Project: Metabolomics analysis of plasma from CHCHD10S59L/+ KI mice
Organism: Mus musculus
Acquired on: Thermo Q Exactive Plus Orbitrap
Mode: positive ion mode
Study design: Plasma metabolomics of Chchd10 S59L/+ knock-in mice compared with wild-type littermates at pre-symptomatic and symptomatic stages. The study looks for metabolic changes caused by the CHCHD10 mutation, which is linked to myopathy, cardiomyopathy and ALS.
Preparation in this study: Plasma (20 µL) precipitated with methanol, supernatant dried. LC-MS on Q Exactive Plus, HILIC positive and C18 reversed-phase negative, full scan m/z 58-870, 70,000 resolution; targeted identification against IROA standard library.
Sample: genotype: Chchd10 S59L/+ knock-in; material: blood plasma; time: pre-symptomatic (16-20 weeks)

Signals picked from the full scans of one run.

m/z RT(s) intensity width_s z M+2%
190.050 180 6.2e6 10 - -
388.255 182 3.8e6 10 - -
130.087 183 5.5e6 3 - -
171.149 184 1.9e7 13 1 -
154.123 184 1.0e7 13 1 -
130.087 185 4.7e6 1 - -
162.076 186 2.5e7 5 1 -
144.066 186 5.0e6 8 1 -
130.050 186 4.7e6 6 1 -
342.140 187 4.0e7 6 1 2
364.122 187 5.6e6 22 - -
214.155 187 1.9e7 13 - -
312.120 188 3.6e6 6 1 -
296.170 191 7.3e6 11 - -
162.076 195 1.4e7 2 1 -
303.117 196 3.7e6 18 - -
170.118 200 4.2e6 1 1 -
487.180 201 2.1e7 8 - -
244.093 201 1.2e7 10 1 -
170.118 202 6.3e6 1 1 -
488.183 203 4.4e6 8 - -
170.082 205 1.6e7 5 1 1
162.076 205 1.5e7 3 1 -
170.118 205 5.9e6 1 1 -
112.051 207 4.5e7 20 1 -
471.185 207 9.2e6 8 1 4
170.118 208 4.0e6 2 1 -
305.133 210 2.3e7 16 - -
455.190 210 6.6e6 10 1 4
306.136 212 3.6e6 17 - -
170.118 219 4.0e6 1 1 -
160.076 219 6.5e6 11 - -
253.101 221 5.8e6 10 - -
126.067 222 5.3e6 9 1 -
339.229 224 4.6e7 13 1 -
227.126 228 1.2e7 9 1 -
115.070 228 1.2e7 11 - -
114.067 230 2.6e8 11 - -
254.095 230 1.2e7 16 - -
256.092 230 4.1e6 16 - -
446.248 235 2.2e7 18 1 4
365.106 236 5.7e6 14 1 3
402.213 244 7.6e6 8 - -
342.140 247 1.1e7 3 1 2
162.076 247 8.2e6 2 1 -
258.171 247 3.7e6 15 1 -
189.087 252 1.1e7 8 1 -
254.095 256 9.2e6 10 1 31
418.158 259 5.6e6 11 - -
316.188 259 3.6e6 10 - -
150.113 260 1.2e7 204 - -
272.259 280 5.8e6 13 1 2
108.012 280 3.9e6 17 - -
126.022 281 1.3e8 17 1 5
251.037 281 5.3e6 12 1 1
426.359 284 7.9e6 13 1 -
342.140 291 8.9e6 11 1 2
162.076 291 7.3e6 3 1 -
130.098 292 9.2e6 10 1 -
114.067 293 4.0e6 2 1 -
70.066 294 4.2e6 11 - -
400.343 296 8.3e6 11 - -
302.197 296 4.5e7 9 1 2
373.205 296 4.4e6 11 - -
192.160 300 1.3e8 8 1 -
174.149 301 7.4e6 8 1 -
74.097 305 2.3e7 9 - -
158.154 307 1.1e7 10 1 -
321.128 309 4.4e6 19 1 2
192.160 316 5.4e7 7 1 -
102.128 320 6.0e6 7 - -
146.093 322 1.2e7 9 1 -
342.140 326 8.5e6 11 1 3
170.118 326 5.0e6 2 1 -
170.118 328 3.6e6 2 1 -
162.076 328 1.1e7 9 1 -
189.087 328 4.9e6 2 1 -
173.092 328 4.4e6 2 1 -
171.077 328 3.9e6 2 1 -
134.118 329 4.6e6 9 1 -
342.140 339 8.2e6 3 1 3
167.093 340 7.2e6 5 - -
130.087 347 7.8e6 173 - -
342.140 349 4.1e6 3 1 -
146.081 350 5.1e6 175 - -
205.098 351 1.3e8 4 1 -
188.071 352 2.5e8 4 1 -
146.060 352 1.9e7 4 1 1
118.066 352 1.2e7 4 1 1
144.081 352 8.8e6 4 1 -
170.060 352 3.7e6 4 1 -
178.108 352 2.0e7 204 - -
321.128 352 1.7e7 4 1 5
159.092 352 8.1e6 4 1 -
132.081 352 4.7e6 4 1 -
364.122 353 3.6e6 2 1 3
227.080 353 9.8e6 2 1 -
248.126 354 4.7e6 5 1 -
249.062 354 8.6e6 4 1 -
202.180 358 4.6e7 3 1 -
838.842 363 9.3e6 18 - -
200.090 363 5.3e6 25 1 -
498.902 363 5.5e7 19 - -
227.955 363 1.3e7 20 - -
364.122 363 5.3e6 9 1 -
172.095 364 3.6e6 28 - -
362.927 365 7.3e7 20 - -
634.878 365 3.6e7 18 - -
770.854 365 2.5e7 18 1 -
804.848 365 6.6e6 17 1 -
499.906 365 4.5e6 18 - -
226.952 370 3.6e8 20 - -
365.106 370 1.5e7 3 1 3
228.956 370 4.7e6 19 - -
158.964 370 1.3e8 20 - -
566.890 370 4.6e7 19 1 4
702.865 370 2.8e7 18 1 -
430.915 371 9.4e7 19 1 -
363.931 371 4.6e6 19 - -
736.860 371 4.3e6 18 - -
90.977 372 1.4e8 20 - -
294.940 372 1.6e7 19 1 -
635.881 372 3.9e6 18 - -
210.051 376 1.6e7 8 1 -
346.026 376 5.4e6 7 1 -
120.081 376 9.1e6 7 1 -
166.087 376 8.8e6 7 1 -
122.097 380 5.8e6 8 - -
202.180 382 1.6e8 2 1 1
216.923 384 9.8e6 2 1 31
80.949 384 5.6e6 2 - -
230.064 384 5.0e6 2 1 -
211.069 384 4.9e6 4 1 -
319.151 385 7.9e6 2 1 2
312.041 390 1.3e7 7 1 2
176.066 391 4.4e7 8 1 -
86.097 391 4.1e7 9 1 -
133.106 391 4.2e6 9 1 -
132.102 392 6.0e7 9 - -
216.923 394 4.8e6 1 - -
80.949 394 4.4e6 1 - -
226.046 398 6.4e6 5 - -
130.087 399 9.7e6 12 1 -
182.082 399 1.0e7 6 1 1
136.076 399 4.1e6 6 1 -
112.896 401 4.2e6 1 - -
274.874 402 9.7e6 15 1 22
257.993 402 3.8e6 6 1 16
460.769 404 1.1e7 10 1 18
526.759 404 4.4e6 13 1 -
794.618 405 4.4e6 10 1 80
710.656 405 6.1e6 8 - -
712.655 406 3.8e6 10 1 31
122.925 406 1.5e8 13 - -
290.848 406 1.0e8 11 1 30
206.886 406 9.5e7 12 - -
458.771 406 2.6e7 10 1 -
124.923 406 2.3e7 13 1 4
208.884 406 2.1e7 12 - -
544.731 406 1.6e7 10 - -
626.695 406 8.3e6 10 1 59
374.810 406 8.2e6 11 - -
542.732 406 3.0e7 10 - -
442.797 408 3.7e6 13 - -
834.604 411 6.9e6 4 1 17
114.032 412 6.6e6 9 1 9
76.076 414 3.7e7 10 - -
848.560 414 9.6e6 7 1 -
810.603 414 3.3e7 5 1 -
809.590 414 4.3e6 7 - -
151.144 416 9.1e6 9 1 -
808.584 416 1.1e7 6 - -
225.970 416 3.8e6 9 1 16
844.528 417 1.3e7 7 1 -
806.572 417 5.0e7 6 1 -
150.059 419 5.8e6 9 1 -
782.572 419 6.5e7 6 1 -
820.528 419 2.8e7 6 1 -
812.619 421 1.4e7 7 1 22
780.557 421 5.3e6 6 1 -
822.542 424 1.1e7 7 - -
786.603 425 2.2e8 6 1 22
784.587 425 6.1e7 6 1 -
824.559 425 3.5e7 6 1 21
823.547 425 5.1e6 7 - -
756.557 428 8.7e6 7 - -
772.588 428 6.1e6 6 1 -
148.097 428 1.4e7 64 - -
178.108 429 2.1e7 69 - -
760.585 430 1.5e8 6 1 10
798.542 430 2.1e7 6 1 15
184.074 430 7.8e6 9 - -
757.560 430 4.0e6 7 - -
146.081 430 6.3e6 63 - -
758.572 431 3.6e8 5 1 -
796.527 431 5.2e7 6 1 -
780.554 431 7.4e6 6 1 -
732.556 433 5.6e6 5 1 -
816.578 433 8.8e6 7 1 -
800.583 436 7.4e6 6 1 -
